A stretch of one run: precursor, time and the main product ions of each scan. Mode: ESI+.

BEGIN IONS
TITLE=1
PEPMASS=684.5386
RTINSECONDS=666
239.0550 100
221.0440 60
241.0689 43
557.2758 37
195.0663 31
558.2855 22
479.2338 20
327.0775 20
223.0573 19
431.1497 18
END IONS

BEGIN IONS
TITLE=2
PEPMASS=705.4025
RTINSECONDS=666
705.4029 100
215.0479 8
225.0445 4
685.4333 4
686.4124 3
429.0889 3
645.5110 3
684.4314 3
259.2502 3
328.0865 3
END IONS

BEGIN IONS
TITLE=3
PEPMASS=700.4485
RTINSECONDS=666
683.4221 100
684.4226 56
557.2822 45
579.3613 38
271.1062 29
191.1452 23
215.0474 21
453.2177 20
605.3766 16
580.3632 15
END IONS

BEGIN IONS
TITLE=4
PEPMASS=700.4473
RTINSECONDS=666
683.4193 100
684.4263 44
579.3542 41
557.2816 34
271.1097 24
558.2852 21
215.0473 18
453.2149 18
479.2367 15
605.3878 14
END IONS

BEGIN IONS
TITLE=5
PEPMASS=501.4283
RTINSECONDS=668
364.3009 100
365.3013 83
363.3000 66
223.1466 40
318.2756 38
498.4929 26
366.3007 23
498.2850 17
244.0987 16
439.4219 15
END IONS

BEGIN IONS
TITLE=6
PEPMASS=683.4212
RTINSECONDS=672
479.2339 100
579.3558 97
453.2181 79
683.4226 77
557.2795 73
605.3731 67
353.0896 51
580.3557 41
327.0754 37
606.3713 26
END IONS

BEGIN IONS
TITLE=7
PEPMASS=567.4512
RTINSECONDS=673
231.0779 100
175.0168 88
176.0181 12
232.0732 9
366.3126 9
443.3768 9
565.3500 8
326.3047 8
452.1893 8
177.0947 8
END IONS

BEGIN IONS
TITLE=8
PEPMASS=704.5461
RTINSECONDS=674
350.1593 100
286.1451 95
462.2828 93
322.1646 78
434.2922 76
304.1561 73
684.4239 66
704.5478 35
580.3618 34
558.2845 32
END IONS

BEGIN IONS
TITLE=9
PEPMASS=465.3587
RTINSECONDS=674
465.3584 100
254.1177 34
450.3319 8
241.1099 5
255.1245 4
211.0998 4
239.0920 3
451.3426 3
433.3336 3
449.3282 3
END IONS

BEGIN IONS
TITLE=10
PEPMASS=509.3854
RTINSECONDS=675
284.1282 100
269.1071 48
270.1045 18
478.3699 16
509.3929 16
268.0958 15
507.4081 11
285.1295 10
427.3833 9
254.2551 7
END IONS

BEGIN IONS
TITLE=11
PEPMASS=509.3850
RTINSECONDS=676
284.1292 100
509.3875 21
269.0971 17
285.1270 14
270.1121 10
251.1824 9
506.3471 8
267.1298 7
507.4571 7
292.1265 7
END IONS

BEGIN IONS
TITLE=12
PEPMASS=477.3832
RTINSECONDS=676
477.3864 100
240.1226 11
254.1187 9
238.1457 9
447.3621 9
291.2293 8
238.1136 8
248.1044 8
252.1232 8
231.1832 8
END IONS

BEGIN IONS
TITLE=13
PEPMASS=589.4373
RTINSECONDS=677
589.4402 100
449.2811 45
309.1209 44
317.1615 22
557.5277 15
450.3053 15
587.5463 15
195.0626 15
300.2667 15
227.0559 14
END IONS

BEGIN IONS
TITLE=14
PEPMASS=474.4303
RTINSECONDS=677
376.3156 100
217.0861 72
463.3497 64
253.0047 60
284.2963 49
167.9993 49
375.3247 39
471.4699 33
197.0098 26
361.1965 26
END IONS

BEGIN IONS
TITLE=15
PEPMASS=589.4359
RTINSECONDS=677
449.2782 100
187.0230 40
223.1502 29
309.1202 28
587.5473 24
310.1325 22
227.2028 20
450.2964 20
315.0633 18
291.1165 18
END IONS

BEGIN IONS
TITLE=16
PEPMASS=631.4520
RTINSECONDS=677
629.4542 100
563.4704 16
631.4542 12
528.3815 9
564.4601 9
223.0604 8
555.3962 8
499.3168 8
556.3862 8
611.4373 8
END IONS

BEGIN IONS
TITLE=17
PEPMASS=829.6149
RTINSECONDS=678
829.6136 100
307.2599 11
217.1002 5
291.2297 5
566.5035 5
308.2691 4
508.9914 4
697.4257 4
307.1057 4
397.3156 4
END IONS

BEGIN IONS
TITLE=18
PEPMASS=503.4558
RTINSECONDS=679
223.1472 100
224.1483 32
347.2749 28
364.2991 18
501.4088 17
363.3109 15
191.1057 14
283.8279 14
220.9912 12
364.3354 11
END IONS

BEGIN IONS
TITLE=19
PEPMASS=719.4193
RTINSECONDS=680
719.4222 100
607.3974 14
551.3282 9
698.4483 8
663.4407 5
572.3221 4
495.2688 4
367.0118 4
717.5296 4
312.0892 3
END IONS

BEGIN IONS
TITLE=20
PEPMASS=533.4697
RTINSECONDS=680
282.2789 100
312.3370 12
310.3127 11
431.2505 10
531.3065 10
531.4716 10
281.2967 9
531.3950 9
341.3027 9
259.2502 8
END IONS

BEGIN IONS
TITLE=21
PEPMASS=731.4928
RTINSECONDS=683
687.4376 100
607.3857 50
495.2681 44
551.3378 40
688.4471 32
647.4180 27
686.4296 25
663.4565 21
371.2393 20
728.4386 20
END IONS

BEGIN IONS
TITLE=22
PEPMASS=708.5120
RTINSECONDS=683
607.3873 100
551.3306 77
495.2645 64
663.4493 28
687.4423 25
608.4076 20
647.4418 18
297.2814 14
553.3379 12
664.4737 12
END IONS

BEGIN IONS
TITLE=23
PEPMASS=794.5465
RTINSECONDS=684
607.3939 100
551.3313 59
495.2672 39
663.4501 38
608.3975 22
552.3400 20
664.4817 17
496.2650 9
753.3482 9
665.4701 8
END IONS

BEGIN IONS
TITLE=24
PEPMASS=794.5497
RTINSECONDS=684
607.3902 100
551.3276 77
608.3922 47
663.4580 42
664.4600 28
552.3397 26
495.2680 22
311.2795 10
791.5147 8
553.3303 8
END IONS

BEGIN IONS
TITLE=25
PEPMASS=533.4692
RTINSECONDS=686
282.2845 100
312.3250 51
213.1246 35
350.9538 32
531.3868 31
221.1325 24
241.1942 24
325.2921 24
531.4772 23
188.1499 23
END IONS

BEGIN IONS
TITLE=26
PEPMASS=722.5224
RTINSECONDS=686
719.4202 100
551.3333 68
720.4247 66
495.2639 62
607.3935 57
685.4385 51
552.3309 32
608.4049 20
664.4609 14
663.4527 14
END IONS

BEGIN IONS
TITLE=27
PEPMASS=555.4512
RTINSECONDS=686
555.4507 100
415.2938 33
416.3004 19
401.2789 17
213.9802 13
357.2075 11
283.1697 10
276.1411 9
275.2372 9
297.0847 9
END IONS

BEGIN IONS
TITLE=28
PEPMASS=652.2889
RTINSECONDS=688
485.3037 100
486.3101 33
215.0510 24
487.2973 21
318.3227 21
271.1178 16
403.2302 15
185.1330 14
388.2287 12
650.6653 11
END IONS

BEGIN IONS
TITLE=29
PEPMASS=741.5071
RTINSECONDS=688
741.5067 100
685.4391 12
739.4888 12
462.2108 7
321.1786 5
319.2195 5
576.4858 4
686.4330 4
259.2436 4
685.5410 4
END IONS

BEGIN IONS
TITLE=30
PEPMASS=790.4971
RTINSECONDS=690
669.4064 100
670.4130 66
774.4592 51
695.4202 51
773.4740 41
787.6026 28
557.2886 23
786.5957 21
786.6392 18
696.4304 16
END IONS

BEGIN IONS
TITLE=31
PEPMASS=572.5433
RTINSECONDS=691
312.3249 100
502.4944 67
313.2767 31
503.5174 31
313.3234 16
293.2354 15
429.2366 15
178.1693 14
201.1580 14
314.3841 14
END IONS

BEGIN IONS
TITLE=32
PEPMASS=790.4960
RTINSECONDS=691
669.4122 100
773.4736 44
774.4730 34
695.4150 28
670.4135 24
786.5853 20
671.4105 17
543.2587 16
569.2781 14
557.2932 14
END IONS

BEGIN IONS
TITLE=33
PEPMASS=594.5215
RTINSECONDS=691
594.5228 100
556.4501 23
310.3087 23
555.4380 21
311.3191 14
309.3423 14
424.3556 12
361.3048 10
564.3633 10
415.2553 10
END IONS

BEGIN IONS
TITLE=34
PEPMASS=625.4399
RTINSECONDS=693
625.4436 100
313.2141 41
287.1937 36
335.2165 14
361.2472 11
383.2171 10
433.3343 10
622.6223 9
303.2312 8
174.9919 8
END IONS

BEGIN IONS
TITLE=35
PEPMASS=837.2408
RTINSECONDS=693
355.0697 100
357.0685 65
356.0714 65
299.0622 50
360.0262 34
300.0622 32
415.0330 27
239.0942 27
281.0545 26
361.0284 26
END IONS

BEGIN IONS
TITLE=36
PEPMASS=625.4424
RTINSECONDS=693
625.4381 100
287.1915 61
313.2119 58
310.3144 21
213.1702 20
314.2136 17
335.2162 15
262.1307 15
345.2589 14
285.2614 14
END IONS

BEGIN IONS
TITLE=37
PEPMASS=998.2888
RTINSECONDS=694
355.0709 100
356.0692 39
371.1034 37
359.0279 37
429.0870 28
299.0611 18
281.0494 15
430.0919 14
373.0827 14
341.0197 14
END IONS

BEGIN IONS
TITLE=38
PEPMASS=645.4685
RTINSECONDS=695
577.4769 100
578.4815 36
338.0932 14
428.2386 13
469.3668 13
355.0709 13
367.2085 13
579.4727 11
327.0666 11
287.1925 11
END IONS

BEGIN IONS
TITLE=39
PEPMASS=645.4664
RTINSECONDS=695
577.4774 100
578.4851 57
523.3069 18
643.6837 15
559.5165 14
643.5510 14
586.4958 11
211.1414 11
430.2325 10
283.2903 10
END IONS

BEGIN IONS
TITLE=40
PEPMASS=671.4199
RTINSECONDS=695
671.4230 100
501.2922 24
503.2934 17
502.3044 16
651.4354 14
207.1608 11
420.2147 10
168.0256 10
371.2381 9
474.3900 9
END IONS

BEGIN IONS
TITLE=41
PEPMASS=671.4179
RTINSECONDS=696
671.4205 100
501.2933 20
245.1092 14
419.2197 13
502.3023 12
189.1287 10
330.2290 8
504.2544 7
322.2570 7
271.1051 6
END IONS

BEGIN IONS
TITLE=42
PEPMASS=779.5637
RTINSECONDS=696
779.5664 100
309.2765 22
341.0272 13
233.1842 12
355.0593 11
297.0865 11
777.5302 10
224.0561 10
243.0491 9
309.0953 9
END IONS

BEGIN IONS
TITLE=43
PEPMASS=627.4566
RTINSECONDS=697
627.4580 100
315.2270 53
287.1963 31
625.4620 17
288.2010 16
316.2295 15
335.2206 13
355.0679 10
313.2133 9
195.0122 9
END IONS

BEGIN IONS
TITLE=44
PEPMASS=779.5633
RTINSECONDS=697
779.5616 100
509.3048 17
227.0615 9
430.0843 8
434.2172 8
299.0648 8
707.4048 8
309.2804 8
355.0673 8
367.2208 7
END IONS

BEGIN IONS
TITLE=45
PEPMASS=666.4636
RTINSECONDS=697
649.4401 100
501.2917 61
523.2944 54
650.4432 46
364.3626 21
496.2748 21
651.4508 19
579.3765 18
483.2571 18
495.2634 18
END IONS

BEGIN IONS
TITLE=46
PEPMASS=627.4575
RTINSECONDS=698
627.4604 100
315.2287 93
287.1966 83
357.2005 43
316.2318 21
288.1949 16
489.3236 16
368.3853 15
624.4794 15
335.2184 13
END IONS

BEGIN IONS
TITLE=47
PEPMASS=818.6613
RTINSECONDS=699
818.6535 100
706.5265 30
255.2342 30
281.2494 24
283.2682 22
309.2777 22
707.5286 19
233.1759 18
251.0901 18
295.0829 18
END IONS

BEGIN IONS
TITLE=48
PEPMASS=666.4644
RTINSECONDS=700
501.2919 100
649.4412 60
650.4404 34
523.2943 30
579.3626 24
551.3199 23
397.1492 21
496.2687 20
495.2625 20
502.3035 20
END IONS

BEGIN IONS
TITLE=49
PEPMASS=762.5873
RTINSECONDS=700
762.5878 100
650.4545 44
242.1005 21
759.5781 16
447.2393 14
305.0885 14
243.1013 13
621.4404 13
346.2144 12
760.5950 12
END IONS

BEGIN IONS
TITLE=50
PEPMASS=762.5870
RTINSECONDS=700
762.5881 100
650.4519 24
651.4720 18
606.4722 16
494.3648 14
760.0048 14
233.1988 14
604.4591 12
234.1494 12
627.4424 12
END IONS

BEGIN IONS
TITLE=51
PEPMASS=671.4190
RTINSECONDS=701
671.4181 100
501.2925 50
502.2982 25
271.1112 19
337.1262 15
601.4748 14
215.0458 13
271.2008 11
630.4708 11
651.4419 10
END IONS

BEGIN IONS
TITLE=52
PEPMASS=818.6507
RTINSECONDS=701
818.6553 100
283.2664 38
594.4153 28
663.5601 25
706.5228 24
814.5404 23
662.5361 21
504.4259 18
707.5201 18
323.1595 16
END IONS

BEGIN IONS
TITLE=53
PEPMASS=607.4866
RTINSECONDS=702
215.0490 100
271.1078 21
307.1978 15
216.0409 13
295.1195 12
548.0127 12
310.1452 12
391.2003 12
550.2069 12
450.2993 11
END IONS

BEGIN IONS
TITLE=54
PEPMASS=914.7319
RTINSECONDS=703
309.2788 100
307.2625 75
308.2637 26
310.2858 14
285.0029 9
323.1764 8
452.4590 7
742.4208 7
227.0390 6
307.3275 6
END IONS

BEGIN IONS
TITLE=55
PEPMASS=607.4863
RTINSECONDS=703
215.0480 100
271.1127 74
284.2983 19
272.1102 18
187.0143 15
177.1365 15
302.2153 15
427.2429 14
413.3071 14
225.1157 14
END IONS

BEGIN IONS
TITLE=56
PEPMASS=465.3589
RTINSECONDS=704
465.3598 100
254.1190 18
450.3424 13
267.1213 10
241.1099 9
239.0944 9
451.3401 8
433.3384 6
374.0729 5
299.3167 4
END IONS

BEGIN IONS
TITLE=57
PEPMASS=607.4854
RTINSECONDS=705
271.1104 100
215.0463 81
216.0479 13
411.2674 11
289.1243 9
406.2261 9
217.0538 8
187.0255 7
205.1921 7
233.0657 6
END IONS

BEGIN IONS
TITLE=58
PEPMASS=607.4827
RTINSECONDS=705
215.0473 100
271.1081 47
605.4404 12
272.1104 10
290.1182 10
605.3978 9
289.1183 8
337.1782 8
280.2159 7
221.0859 6
END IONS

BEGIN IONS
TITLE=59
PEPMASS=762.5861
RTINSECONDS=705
762.5911 100
606.4724 14
650.4677 14
651.4573 10
652.4743 7
449.3604 7
607.4762 7
283.2351 6
408.2343 6
464.2769 6
END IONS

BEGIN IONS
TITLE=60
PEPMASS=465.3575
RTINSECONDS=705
465.3562 100
254.1171 29
239.0880 17
450.3334 13
211.0983 7
180.0075 7
463.3098 6
212.1114 6
224.1068 6
449.3210 5
END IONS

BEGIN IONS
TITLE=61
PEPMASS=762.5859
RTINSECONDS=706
762.5880 100
650.4606 27
606.4729 8
651.4683 7
652.4659 6
494.3467 6
576.3868 5
257.1006 5
448.3360 5
504.4002 5
END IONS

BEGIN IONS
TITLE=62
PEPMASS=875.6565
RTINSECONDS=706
875.6612 100
871.5806 9
310.2812 6
309.2742 6
625.4277 4
468.2177 4
297.2423 4
843.6129 3
405.1419 3
451.3533 3
END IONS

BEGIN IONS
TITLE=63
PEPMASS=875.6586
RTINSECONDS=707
875.6577 100
310.2810 11
308.2668 6
307.2675 4
309.2756 4
311.2884 3
873.6526 2
809.4695 2
525.7649 1
401.1931 1
END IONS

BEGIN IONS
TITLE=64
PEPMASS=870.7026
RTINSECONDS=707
309.2790 100
307.2626 58
308.2673 15
310.2829 7
809.4594 7
870.7025 6
809.5096 4
END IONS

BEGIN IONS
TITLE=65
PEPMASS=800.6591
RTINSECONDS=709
307.2617 100
683.4216 69
283.2625 60
787.4794 40
605.3836 13
557.2800 11
583.2938 11
709.4373 11
284.2705 10
439.2045 8
END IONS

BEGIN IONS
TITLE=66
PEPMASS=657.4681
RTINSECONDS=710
589.4786 100
590.4825 67
591.4836 16
201.0413 12
587.4801 12
330.1807 10
314.2041 8
241.0636 8
307.2665 8
404.3473 8
END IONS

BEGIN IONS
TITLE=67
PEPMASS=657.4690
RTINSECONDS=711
589.4778 100
590.4886 34
591.4883 13
184.9518 12
592.4871 11
466.3659 10
465.3588 7
563.4370 7
655.5901 7
440.2489 7
END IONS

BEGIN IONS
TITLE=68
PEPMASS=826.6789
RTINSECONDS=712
309.2800 100
307.2625 73
310.2826 18
308.2714 13
267.0816 9
311.2877 5
285.1096 5
353.2997 5
659.4085 4
218.1103 4
END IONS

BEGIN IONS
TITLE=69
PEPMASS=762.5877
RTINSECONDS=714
762.5897 100
650.4614 30
651.4739 14
538.3306 8
362.1947 8
604.4612 6
759.6091 6
408.1935 5
759.5541 5
306.1577 5
END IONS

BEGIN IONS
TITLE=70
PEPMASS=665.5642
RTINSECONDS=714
219.1783 100
501.3145 20
607.3946 20
220.1792 18
663.4649 16
178.1332 16
246.0753 15
483.2677 15
236.2405 15
203.1240 14
END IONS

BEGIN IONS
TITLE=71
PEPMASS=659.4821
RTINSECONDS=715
591.4950 100
589.4837 51
590.4828 16
592.4946 16
396.3494 16
595.9606 10
423.0664 10
467.3670 10
360.3163 10
313.2148 9
END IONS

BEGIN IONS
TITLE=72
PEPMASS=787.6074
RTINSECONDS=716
787.6055 100
308.2714 8
310.2843 4
293.1984 2
785.0986 2
785.6145 2
617.3720 2
268.1783 2
199.1425 2
558.2731 2
END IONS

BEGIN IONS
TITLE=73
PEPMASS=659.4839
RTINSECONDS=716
591.4973 100
592.4994 44
589.4885 16
287.1987 13
656.4516 12
331.2227 12
593.4991 12
374.1979 11
255.2257 11
501.4413 10
END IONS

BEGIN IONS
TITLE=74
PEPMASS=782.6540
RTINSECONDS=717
307.2644 100
309.2800 82
310.2979 12
311.2817 11
308.2714 9
310.2747 8
293.0785 7
308.2946 6
723.4712 6
590.3763 5
END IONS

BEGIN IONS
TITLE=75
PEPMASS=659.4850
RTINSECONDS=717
591.4918 100
592.5054 17
590.4874 11
657.7806 10
465.3707 8
546.3768 7
426.3807 7
175.0177 7
551.4978 6
279.0782 6
END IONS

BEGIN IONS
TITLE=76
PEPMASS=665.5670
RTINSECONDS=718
499.3149 100
301.0650 59
219.1737 42
501.2976 35
245.0903 33
551.5138 13
467.3104 12
552.3293 12
500.3283 11
501.3379 10
END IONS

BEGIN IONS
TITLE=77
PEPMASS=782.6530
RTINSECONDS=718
309.2777 100
307.2631 58
310.2844 15
308.2652 8
295.0139 8
741.5468 5
496.3368 5
311.2718 4
183.9837 4
207.1265 4
END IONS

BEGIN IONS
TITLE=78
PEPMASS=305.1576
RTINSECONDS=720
305.1547 100
303.1391 9
216.1742 8
174.8600 8
287.1251 8
198.0937 6
END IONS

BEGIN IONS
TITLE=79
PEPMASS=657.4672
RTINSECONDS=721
589.4869 100
591.4955 40
590.4851 25
655.4250 21
592.5040 18
321.2406 16
267.2686 13
393.0649 12
510.2375 11
373.2610 11
END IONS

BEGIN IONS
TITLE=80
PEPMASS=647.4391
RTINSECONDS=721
589.4829 100
590.4847 27
279.9357 16
645.4971 14
185.0956 10
394.3352 8
393.2611 7
280.0831 7
644.4907 7
444.1494 7
END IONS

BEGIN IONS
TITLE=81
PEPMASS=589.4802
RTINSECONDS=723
589.4765 100
321.2308 12
308.0823 10
300.2617 10
243.2443 8
299.2527 8
550.5322 8
327.2788 8
366.2871 8
253.0996 6
END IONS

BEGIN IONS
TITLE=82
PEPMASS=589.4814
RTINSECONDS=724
589.4810 100
299.2603 13
347.2663 11
243.0439 9
325.2820 9
349.2598 7
361.3086 7
539.4327 6
300.2575 5
478.3504 5
END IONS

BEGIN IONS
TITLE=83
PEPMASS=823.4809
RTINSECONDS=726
823.4868 100
819.6573 10
480.2529 8
821.4805 7
589.4886 6
803.5060 6
190.9022 6
349.3158 6
271.1101 6
687.4379 6
END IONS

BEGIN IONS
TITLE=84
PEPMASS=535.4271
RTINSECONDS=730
535.4321 100
354.2987 13
231.1786 12
261.9131 11
533.2648 9
533.2964 9
437.2396 8
344.2982 8
185.0952 8
533.4144 7
END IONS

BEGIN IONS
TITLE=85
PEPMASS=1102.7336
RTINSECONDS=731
680.6548 100
681.6588 32
682.6354 27
683.6425 8
970.6215 7
310.0196 7
662.7192 7
1069.9419 7
376.8214 6
563.5064 6
END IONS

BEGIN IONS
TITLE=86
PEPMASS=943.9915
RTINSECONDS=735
943.9888 100
731.8290 10
214.9290 8
195.9178 8
292.1668 8
738.1384 8
511.2335 8
682.6359 8
857.6545 8
793.3301 7
END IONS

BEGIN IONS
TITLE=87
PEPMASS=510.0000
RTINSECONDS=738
370.9683 100
248.8699 97
422.3287 97
320.6773 92
420.2559 92
214.9153 91
442.4844 91
367.1190 90
335.0194 88
451.4807 87
END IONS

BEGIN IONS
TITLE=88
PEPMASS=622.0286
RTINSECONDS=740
622.0325 100
497.7756 29
540.0026 26
430.8586 26
607.0824 25
474.6991 20
458.1360 19
244.9336 19
455.9846 19
306.9059 18
END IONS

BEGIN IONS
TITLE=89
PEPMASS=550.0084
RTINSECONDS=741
460.7620 100
309.8839 96
484.7193 95
442.4979 91
485.2538 89
532.0027 89
542.5815 84
541.7938 82
477.6842 81
356.3351 79
END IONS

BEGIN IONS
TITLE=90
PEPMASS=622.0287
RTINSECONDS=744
622.0276 100
419.9129 13
430.7494 11
539.9928 11
329.9592 11
558.0167 11
204.9668 10
368.9133 10
446.3098 10
398.6895 10
END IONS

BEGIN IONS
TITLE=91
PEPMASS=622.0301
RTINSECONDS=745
622.0248 100
392.7140 21
408.3351 21
412.3242 19
461.1082 18
541.3239 18
474.2819 18
458.9750 17
499.9476 17
539.9996 16
END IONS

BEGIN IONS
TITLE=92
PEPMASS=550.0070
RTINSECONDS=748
346.4004 100
424.2948 87
254.9662 85
384.2346 82
453.9478 73
317.0154 71
277.7976 69
377.1546 69
245.9216 65
188.9430 64
END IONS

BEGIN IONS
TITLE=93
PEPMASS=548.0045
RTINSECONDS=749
166.9428 100
174.1219 83
448.2385 83
404.9862 82
385.9997 80
439.3012 80
434.8154 78
440.3028 78
415.4016 76
418.3617 76
END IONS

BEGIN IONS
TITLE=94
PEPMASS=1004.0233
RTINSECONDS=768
943.9865 100
944.9947 45
414.8826 18
688.9069 10
608.3456 10
413.2626 10
400.4467 9
753.7987 9
828.5660 9
626.7054 8
END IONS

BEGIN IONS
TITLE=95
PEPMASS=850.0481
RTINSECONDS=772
808.0102 100
809.0018 25
777.0309 11
497.7708 10
829.8259 10
604.6161 9
611.1992 8
188.9142 8
597.6242 7
760.9174 7
END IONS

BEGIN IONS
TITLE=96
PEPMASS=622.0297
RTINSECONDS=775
622.0269 100
431.4003 12
540.0017 12
516.7390 11
352.9745 10
477.9738 9
541.0120 9
280.9044 9
558.0319 8
470.9050 8
END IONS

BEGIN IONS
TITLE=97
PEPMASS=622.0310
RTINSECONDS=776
622.0326 100
415.9746 11
362.4421 11
592.1626 10
486.9181 9
494.7205 9
292.9548 8
539.8481 8
390.9964 8
283.0211 8
END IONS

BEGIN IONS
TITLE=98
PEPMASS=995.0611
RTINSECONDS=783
922.0082 100
923.0485 26
447.9470 18
665.8239 17
759.0775 14
762.1953 14
768.2477 14
673.6954 12
860.7532 12
600.8199 11
END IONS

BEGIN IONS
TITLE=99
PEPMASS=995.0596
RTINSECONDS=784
922.0133 100
923.0125 49
686.9763 14
703.2336 12
219.0985 12
960.6956 12
684.2692 11
924.0702 9
806.7853 9
822.8961 8
END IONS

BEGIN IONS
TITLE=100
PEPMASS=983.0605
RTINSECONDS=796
922.0131 100
923.0136 56
924.0234 16
626.6938 14
379.9477 13
861.7097 10
740.7785 10
697.2561 9
679.6171 8
773.9385 8
END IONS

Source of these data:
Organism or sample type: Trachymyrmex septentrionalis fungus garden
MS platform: maXis
Method: C18 reversed phase, ESI, maXis Q-TOF
Extract: dichloromethane/methanol
Material: fungus garden
Data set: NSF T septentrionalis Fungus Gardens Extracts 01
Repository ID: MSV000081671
